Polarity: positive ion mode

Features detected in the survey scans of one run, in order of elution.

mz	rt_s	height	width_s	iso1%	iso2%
107.962	1100	8.1e0	4	-	-
186.963	1101	4.2e1	7	-	-
287.903	1101	3.2e1	4	-	-
111.972	1101	2.4e1	6	-	-
107.078	1101	8.1e0	5	-	-
182.989	1102	4.7e1	8	-	-
128.961	1102	4.6e1	4	-	-
112.968	1102	1.4e1	3	-	-
102.097	1102	1.2e1	10	-	-
145.941	1103	3.2e1	6	-	-
156.024	1104	9.2e0	5	-	-
159.976	1105	3.8e1	5	-	-
262.870	1105	1.1e1	3	-	-
244.880	1105	9.1e0	5	-	-
128.956	1105	4.4e1	7	-	-
338.846	1105	9.1e0	5	-	-
258.894	1106	5.2e1	4	-	-
263.871	1106	2.3e1	4	-	-
101.975	1106	8.1e0	4	-	-
117.941	1106	2.4e1	19	-	-
193.927	1107	1.4e1	4	-	-
130.973	1107	5.4e1	20	-	-
149.962	1107	1.5e1	8	-	-
184.989	1107	1.2e1	6	-	-
111.027	1107	1.2e1	4	-	-
139.971	1108	4.5e1	18	-	-
163.950	1108	1.1e1	6	-	-
108.972	1108	9.1e0	3	-	-
154.970	1108	1.5e1	4	-	-
186.966	1109	3.6e1	5	-	-
155.008	1109	3.2e1	13	-	-
140.972	1109	1.2e1	4	-	-
163.944	1109	1.0e1	8	-	-
159.973	1109	2.9e1	4	-	-
258.900	1110	4.0e1	3	-	-
102.096	1110	1.5e1	5	-	-
195.923	1110	8.8e0	4	-	-
135.953	1111	2.3e1	14	-	-
100.937	1111	1.5e1	11	-	-
184.997	1112	1.1e1	5	-	-
128.960	1113	4.3e1	4	-	-
160.994	1113	1.4e1	5	-	-
186.965	1114	3.2e1	3	-	-
363.808	1114	1.4e1	4	-	-
100.941	1114	1.4e1	6	-	-
263.881	1115	1.7e1	7	-	-
453.797	1115	1.1e1	5	-	-
145.941	1115	2.6e1	3	-	-
163.942	1116	1.0e1	5	-	-
201.019	1116	1.3e1	9	-	-
107.957	1117	1.2e1	6	-	-
114.975	1117	1.3e1	4	-	-
102.098	1118	1.4e1	2	-	-
144.961	1118	8.5e0	4	-	-
128.956	1118	3.2e1	6	-	-
246.876	1118	1.9e1	3	-	-
114.969	1119	1.3e1	6	-	-
163.948	1119	9.1e0	4	-	-
146.946	1120	1.7e1	12	-	-
258.900	1121	3.2e1	7	-	-
107.959	1121	1.5e1	13	-	-
143.969	1122	3.9e1	4	-	-
100.938	1123	1.7e1	9	-	-
128.958	1124	3.2e1	5	-	-
115.979	1124	9.1e0	5	-	-
118.949	1124	5.6e1	32	-	-
155.007	1124	3.7e1	13	-	-
160.993	1124	1.4e1	4	-	-
141.002	1124	1.1e1	5	-	-
107.953	1125	1.2e1	3	-	-
139.976	1126	3.4e1	4	-	-
258.897	1126	2.8e1	13	-	-
145.967	1126	1.3e1	4	-	-
193.925	1127	1.2e1	4	-	-
135.956	1127	2.3e1	5	-	-
163.944	1128	1.0e1	7	-	-
143.966	1128	3.6e1	23	-	-
185.995	1128	2.3e1	6	-	-
114.984	1129	1.2e1	3	-	-
145.940	1131	2.9e1	7	-	-
100.934	1131	1.5e1	2	-	-
140.961	1131	1.1e1	3	-	-
163.948	1132	1.4e1	5	-	-
135.952	1133	3.7e1	14	-	-
128.956	1133	2.3e1	7	-	-
117.940	1134	3.4e1	6	-	-
142.968	1134	3.1e1	12	-	-
130.974	1135	2.9e1	12	-	-
139.973	1135	2.8e1	8	-	-
160.998	1135	1.4e1	5	-	-
128.959	1135	2.7e1	4	-	-
102.953	1137	8.1e0	3	-	-
107.956	1138	1.8e1	11	-	-
145.940	1138	2.9e1	6	-	-
102.096	1138	2.0e1	14	-	-
185.994	1138	1.4e1	4	-	-
159.978	1139	1.5e1	6	-	-
263.870	1139	1.3e1	6	-	-
128.956	1140	2.2e1	3	-	-
246.866	1140	1.3e1	5	-	-
118.947	1142	5.0e1	5	-	-
163.947	1142	1.5e1	7	-	-
142.971	1142	2.4e1	11	-	-
100.941	1144	1.3e1	5	-	-
145.941	1145	3.9e1	6	-	-
117.942	1145	3.8e1	14	-	-
185.991	1146	1.5e1	5	-	-
102.093	1146	1.7e1	5	-	-
139.970	1147	2.1e1	12	-	-
114.973	1150	1.4e1	5	-	-
145.937	1151	3.1e1	7	-	-
146.946	1151	1.8e1	4	-	-
128.958	1151	1.8e1	8	-	-
182.993	1151	1.0e1	6	-	-
118.948	1153	4.6e1	7	-	-
135.951	1153	3.5e1	31	-	-
155.011	1153	2.0e1	4	-	-
118.946	1155	3.2e1	6	-	-
130.975	1156	2.1e1	7	-	-
186.967	1156	2.1e1	13	-	-
102.099	1156	1.5e1	9	-	-
163.945	1156	1.1e1	6	-	-
142.968	1157	2.3e1	10	-	-
102.095	1157	2.0e1	15	-	-
118.950	1158	3.3e1	7	-	-
117.940	1158	3.2e1	16	-	-
128.959	1159	2.1e1	6	-	-
100.936	1159	1.5e1	5	-	-
145.939	1159	3.2e1	4	-	-
185.992	1160	1.5e1	3	-	-
146.943	1160	1.2e1	5	-	-
107.072	1161	8.1e0	7	-	-
107.957	1161	1.2e1	12	-	-
143.963	1162	3.1e1	4	-	-
107.952	1162	1.0e1	4	-	-
163.950	1163	1.4e1	6	-	-
117.944	1164	3.2e1	7	-	-
102.098	1166	1.4e1	4	-	-
